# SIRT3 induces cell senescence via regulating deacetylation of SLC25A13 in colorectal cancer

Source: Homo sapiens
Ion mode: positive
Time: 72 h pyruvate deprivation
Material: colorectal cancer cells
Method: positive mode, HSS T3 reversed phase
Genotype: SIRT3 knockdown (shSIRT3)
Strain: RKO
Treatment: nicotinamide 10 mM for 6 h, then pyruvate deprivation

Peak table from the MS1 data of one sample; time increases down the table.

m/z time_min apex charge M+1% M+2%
431.1875 8.03 6.3e6 - - -
153.0400 8.05 2.0e7 1 7 -
282.1183 8.05 1.5e7 - - -
285.0816 8.05 1.4e7 1 11 -
164.0924 8.05 1.4e7 - - -
310.1744 8.05 1.4e7 1 13 -
166.0716 8.05 1.3e7 - - -
298.1130 8.06 4.8e7 1 12 -
350.0998 8.06 1.7e7 1 12 -
122.0961 8.06 7.9e6 - - -
250.0922 8.07 2.4e7 1 11 -
243.1817 8.07 1.7e7 2 26 -
394.1258 8.07 1.4e7 1 16 -
247.1005 8.07 1.0e7 2 19 -
434.1205 8.07 1.0e7 1 17 -
259.0912 8.07 8.0e6 - - -
113.0344 8.07 8.0e6 - - -
261.1432 8.07 6.3e6 1 10 -
380.1465 8.09 1.2e7 1 15 -
186.0752 8.09 1.1e7 - - -
286.1018 8.10 9.1e6 1 12 -
378.0928 8.10 9.0e6 1 16 -
184.1071 8.10 7.2e6 - - -
166.0855 8.12 2.0e9 1 10 -
120.0805 8.12 1.3e9 1 9 -
103.0542 8.12 1.2e8 1 9 -
127.0498 8.12 7.5e7 1 6 -
312.1285 8.12 6.4e7 1 14 -
283.1208 8.12 2.2e7 1 16 -
91.0543 8.12 1.5e7 - - -
107.0490 8.12 1.5e7 - - -
149.0591 8.12 1.3e7 1 13 -
243.0963 8.12 1.2e7 1 10 9
328.1373 8.12 1.0e7 1 18 -
256.8491 8.12 9.6e6 - - -
167.0827 8.12 8.0e6 - - -
257.1836 8.12 7.9e6 - - -
302.1946 8.13 3.2e7 1 15 -
516.2270 8.13 3.2e7 2 47 -
1031.4463 8.13 1.3e7 1 53 -
